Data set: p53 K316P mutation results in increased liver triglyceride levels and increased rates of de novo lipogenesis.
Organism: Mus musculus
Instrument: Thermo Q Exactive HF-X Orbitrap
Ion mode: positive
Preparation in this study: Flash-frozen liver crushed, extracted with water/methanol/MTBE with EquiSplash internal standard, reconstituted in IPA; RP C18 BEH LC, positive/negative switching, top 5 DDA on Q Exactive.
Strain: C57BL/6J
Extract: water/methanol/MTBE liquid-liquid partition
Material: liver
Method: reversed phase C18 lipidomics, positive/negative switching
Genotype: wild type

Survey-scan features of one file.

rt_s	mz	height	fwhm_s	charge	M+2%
238	547.5204	8.0e5	17	1	-
241	482.3611	3.4e6	17	1	5
243	341.3054	1.0e6	21	1	-
243	583.3249	9.8e5	18	1	-
243	644.4962	9.0e5	36	-	-
245	510.3563	1.3e7	19	1	5
245	268.2638	7.3e6	17	1	2
246	535.5205	5.5e5	8	1	-
248	508.3773	1.0e6	16	1	-
255	650.4400	6.5e5	20	1	-
260	435.3950	1.5e6	20	1	-
260	475.3876	5.3e5	17	1	-
263	388.3939	1.0e6	87	-	-
263	269.2264	5.8e5	15	1	-
264	428.3738	1.7e7	16	1	4
267	511.5201	3.0e6	12	1	6
267	298.3469	2.6e6	16	1	-
268	262.2716	5.4e5	9	-	-
269	454.3892	1.1e7	16	1	5
271	590.4750	1.9e6	34	1	-
271	446.3604	9.0e5	35	1	-
273	297.2900	2.3e6	14	1	-
273	532.4724	1.2e6	30	-	-
275	537.5355	1.3e7	8	1	7
275	588.4592	2.3e6	36	1	-
275	370.3681	2.2e6	8	-	-
275	316.3209	1.1e6	14	-	-
275	406.3680	9.2e5	27	1	-
275	1253.9513	5.7e5	11	-	-
276	284.3311	7.7e6	13	1	-
276	647.4995	2.7e6	24	1	-
276	311.2943	8.6e5	11	-	-
276	790.5224	8.3e5	8	-	-
276	766.6090	7.1e5	7	-	-
276	566.4781	5.5e5	13	-	-
278	287.2863	1.2e6	30	-	-
278	548.4678	1.2e6	24	-	-
278	404.3135	1.1e6	20	-	-
278	771.6400	1.0e6	11	-	-
278	558.4877	7.2e5	39	-	-
278	369.4287	6.3e5	11	-	-
279	396.3836	1.6e6	10	1	-
279	218.7268	1.6e6	19	-	-
279	396.2558	1.6e6	19	-	-
279	873.7736	6.2e5	13	-	-
279	423.2306	6.1e5	13	-	-
279	1020.7776	5.2e5	26	-	-
279	341.3973	5.1e5	47	-	-
281	372.1752	7.5e5	29	-	-
281	574.4834	6.7e5	27	-	-
282	268.2635	5.0e6	16	1	-
282	270.3156	2.1e6	10	-	-
282	366.2316	1.3e6	29	-	-
282	637.5200	1.0e6	27	-	-
282	596.5251	9.2e5	18	-	-
282	742.6059	6.7e5	34	-	-
282	374.3029	6.5e5	16	-	-
282	533.4763	5.5e5	24	-	-
282	549.4694	5.3e5	21	-	-
284	314.3416	5.7e6	16	1	-
284	562.3274	4.8e6	16	1	-
284	480.4049	3.7e6	14	1	-
284	340.3939	2.0e6	73	-	-
284	218.7320	1.0e6	10	-	-
284	290.2690	9.3e5	146	-	-
284	608.3234	9.0e5	16	-	-
284	449.3734	8.8e5	33	-	-
284	623.2885	8.1e5	16	-	-
284	209.1075	5.7e5	71	-	-
284	358.3679	5.4e5	68	-	-
284	585.5333	5.4e5	27	-	-
284	407.2586	5.3e5	11	-	-
285	247.2420	2.4e7	16	1	-
285	546.3532	2.1e7	17	1	5
285	506.3607	1.3e7	14	1	7
285	226.2165	7.0e6	17	1	-
285	1069.7167	5.5e6	7	1	23
285	1571.0997	4.9e6	6	1	38
285	487.2797	4.7e6	16	1	-
285	975.3740	2.5e6	17	1	79
285	578.2904	1.4e6	13	-	-
285	624.2950	1.4e6	16	-	-
285	1100.6465	1.3e6	11	1	-
285	1074.6947	1.3e6	9	1	-
285	209.1900	1.3e6	17	-	-
285	646.2785	1.1e6	20	-	-
285	614.2653	8.2e5	17	-	-
285	543.3448	7.5e5	10	-	-
285	530.3797	7.3e5	16	-	-
285	663.4740	7.1e5	23	-	-
285	1008.7401	6.8e5	13	-	-
285	551.3302	5.9e5	14	-	-
285	371.3267	5.7e5	14	-	-
285	592.4929	5.3e5	39	-	-
286	304.2609	1.7e7	17	1	-
286	240.2321	6.8e6	23	1	-
286	212.2009	4.6e6	17	1	-
286	240.2685	3.8e6	16	1	-
286	382.2038	2.9e6	21	1	-
286	264.2684	2.7e6	16	-	-
